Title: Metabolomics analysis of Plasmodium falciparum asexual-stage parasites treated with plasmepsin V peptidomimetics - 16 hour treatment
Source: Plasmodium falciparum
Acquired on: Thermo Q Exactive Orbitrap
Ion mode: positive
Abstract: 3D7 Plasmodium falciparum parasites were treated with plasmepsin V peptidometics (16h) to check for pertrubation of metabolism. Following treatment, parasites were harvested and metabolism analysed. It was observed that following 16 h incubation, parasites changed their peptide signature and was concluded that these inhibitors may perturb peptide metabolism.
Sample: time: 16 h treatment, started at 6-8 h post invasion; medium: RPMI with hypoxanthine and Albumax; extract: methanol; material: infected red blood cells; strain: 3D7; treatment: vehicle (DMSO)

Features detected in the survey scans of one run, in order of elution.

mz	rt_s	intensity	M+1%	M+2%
414.741	983	3.4e4	-	-
796.602	983	3.3e4	-	-
752.584	984	4.8e4	-	-
1014.492	984	4.0e4	-	-
308.568	984	3.9e4	-	-
677.657	984	3.8e4	-	-
582.672	984	3.7e4	-	-
576.700	985	6.1e4	-	-
316.785	985	5.9e4	-	-
285.241	985	5.8e4	-	-
450.719	985	4.7e4	-	-
950.500	985	4.5e4	-	-
840.608	985	4.3e4	-	-
663.650	985	3.8e4	-	-
845.574	985	3.6e4	-	-
764.604	985	3.5e4	-	-
912.541	985	3.3e4	-	-
212.074	986	5.3e4	-	-
852.541	986	4.7e4	-	-
678.655	986	4.4e4	-	-
638.700	987	1.3e5	-	-
976.520	987	3.4e4	-	-
540.742	987	3.3e4	-	-
712.631	988	8.9e4	-	-
676.657	988	7.4e4	-	-
695.640	988	3.7e4	-	-
563.692	988	3.7e4	-	-
674.677	988	3.4e4	-	-
812.588	989	8.3e4	-	-
378.785	989	6.9e4	-	-
172.985	989	6.7e4	-	-
914.537	989	6.3e4	-	-
876.568	989	4.6e4	-	-
645.663	989	3.4e4	-	-
776.613	990	6.5e4	-	-
613.670	990	3.7e4	-	-
838.609	991	6.0e4	-	-
778.609	991	4.6e4	-	-
478.742	991	4.3e4	-	-
738.656	992	6.7e4	-	-
476.743	993	8.3e4	-	-
351.250	993	5.8e4	-	-
605.018	993	5.6e4	-	-
340.315	993	5.0e4	-	-
585.091	993	3.4e4	-	-
614.670	995	6.5e4	-	-
308.568	995	4.1e4	-	-
584.089	996	1.3e5	-	-
340.190	996	7.9e4	-	-
405.009	996	6.5e4	-	-
640.698	997	7.6e4	-	-
642.973	998	3.9e4	-	-
440.787	998	3.4e4	-	-
438.788	999	9.3e4	-	-
453.410	999	5.3e4	-	-
340.340	999	4.7e4	-	-
550.677	1000	5.3e4	-	-
212.074	1000	4.9e4	-	-
622.725	1000	3.9e4	-	-
131.118	1000	3.8e4	-	-
453.466	1000	3.5e4	-	-
740.653	1001	4.7e4	-	-
342.265	1001	4.7e4	-	-
249.205	1001	3.4e4	-	-
351.250	1002	3.8e4	-	-
212.058	1003	4.0e4	-	-
430.125	1006	4.4e4	-	-
498.401	1006	4.4e4	-	-
302.899	1007	4.1e4	-	-
227.152	1009	5.4e4	-	-
280.187	1010	8.1e4	-	-
453.448	1010	4.5e4	-	-
373.045	1010	4.1e4	-	-
227.213	1010	4.1e4	-	-
340.717	1010	3.9e4	-	-
372.544	1013	1.1e5	-	-
744.082	1013	9.3e4	-	-
261.037	1013	6.9e4	-	-
453.410	1013	5.3e4	-	-
227.199	1013	4.8e4	-	-
336.948	1014	7.3e4	-	-
340.191	1014	6.7e4	-	-
227.138	1014	4.6e4	-	-
212.062	1014	3.5e4	-	-
453.238	1014	3.4e4	-	-
279.686	1015	1.9e5	-	-
265.886	1015	4.1e4	-	-
552.674	1015	3.4e4	-	-
158.154	1016	4.8e4	-	-
298.993	1017	7.9e4	-	-
278.063	1018	6.0e4	-	-
360.813	1018	3.8e4	-	-
302.565	1020	5.3e4	-	-
243.026	1020	3.4e4	-	-
203.052	1023	4.9e4	-	-
398.324	1024	5.1e4	39	-
128.070	1024	3.9e4	-	-
212.116	1024	3.5e4	-	-
130.966	1026	4.2e4	-	-
94.930	1027	2.6e5	-	-
340.293	1027	4.9e4	-	-
374.155	1027	4.8e4	-	-
132.102	1027	3.6e4	-	-
216.868	1028	6.9e4	-	-
234.833	1028	4.9e4	-	-
298.813	1029	5.4e4	-	-
250.843	1029	4.9e4	-	-
290.800	1029	4.1e4	-	-
227.130	1029	3.8e4	-	-
446.761	1029	3.6e4	-	-
340.191	1030	7.5e4	-	-
453.237	1030	4.0e4	-	-
212.061	1030	3.4e4	-	-
176.894	1031	5.0e4	-	-
227.199	1031	4.5e4	-	-
177.050	1032	1.2e5	-	-
160.901	1033	1.4e5	-	-
215.006	1033	8.6e4	-	-
227.152	1033	4.6e4	-	-
310.243	1033	3.7e4	-	-
332.810	1033	3.5e4	-	-
194.877	1034	4.5e4	-	-
551.925	1034	3.5e4	-	-
134.045	1036	4.9e4	-	-
194.032	1036	4.7e4	-	-
498.402	1037	4.7e4	-	-
145.097	1037	3.6e4	-	-
340.337	1038	8.2e4	-	-
415.992	1038	7.7e4	-	-
212.135	1038	4.7e4	-	-
212.074	1039	5.6e4	-	-
1070.314	1039	5.4e4	-	-
378.036	1040	2.1e5	14	20
212.061	1040	4.1e4	-	-
362.062	1040	3.8e4	-	-
484.275	1041	8.9e4	34	-
729.023	1041	4.9e4	-	-
94.930	1042	1.0e5	-	-
764.976	1042	4.1e4	-	-
484.115	1043	8.3e4	-	-
340.315	1043	4.9e4	-	-
346.046	1044	2.1e5	16	14
689.068	1044	1.5e5	28	29
347.166	1044	1.4e5	-	-
727.025	1044	1.3e5	35	-
209.069	1044	1.2e5	-	-
711.050	1044	9.4e4	-	-
787.045	1044	7.9e4	-	-
673.095	1044	7.6e4	21	-
908.261	1044	3.6e4	-	-
635.139	1045	1.5e5	32	8
771.070	1045	3.9e4	-	-
257.152	1046	5.4e4	-	-
654.115	1046	3.8e4	-	-
212.116	1047	3.5e4	-	-
617.176	1049	4.1e4	-	-
196.878	1051	1.0e5	-	-
224.956	1051	8.5e4	-	-
262.912	1051	6.4e4	-	-
204.027	1051	3.9e4	-	-
187.000	1052	1.3e5	-	-
243.074	1052	4.7e4	-	-
205.118	1053	9.6e4	-	-
294.855	1053	5.3e4	-	-
208.982	1053	3.7e4	-	-
340.315	1054	4.9e4	-	-
319.160	1056	8.6e4	10	-
212.129	1056	4.6e4	-	-
227.212	1056	4.5e4	-	-
453.448	1056	4.4e4	-	-
453.429	1056	3.8e4	-	-
227.152	1058	4.5e4	-	-
194.084	1059	4.5e4	-	-
462.349	1059	4.4e4	-	-
340.717	1059	3.7e4	-	-
294.206	1061	3.3e4	-	-
244.201	1063	4.5e4	-	-
249.071	1064	5.1e4	-	-
262.139	1065	9.6e4	-	-
340.293	1066	5.3e4	-	-
287.027	1066	5.0e4	-	-
130.966	1066	4.9e4	-	-
100.112	1067	1.0e5	-	-
340.327	1068	6.3e4	-	-
294.206	1068	3.9e4	-	-
158.922	1069	1.2e5	-	-
340.190	1069	8.2e4	43	-
212.061	1069	4.9e4	-	-
199.169	1069	4.5e4	-	-
462.193	1069	3.7e4	-	-
398.827	1069	3.5e4	-	-
453.237	1070	5.8e4	-	-
290.145	1071	4.6e4	-	-
212.128	1071	3.3e4	-	-
178.903	1072	4.0e4	-	-
590.089	1072	3.6e4	-	-
302.898	1073	4.1e4	-	-
453.395	1074	5.1e4	-	-
175.119	1075	1.1e5	-	-
144.927	1076	5.5e4	-	-
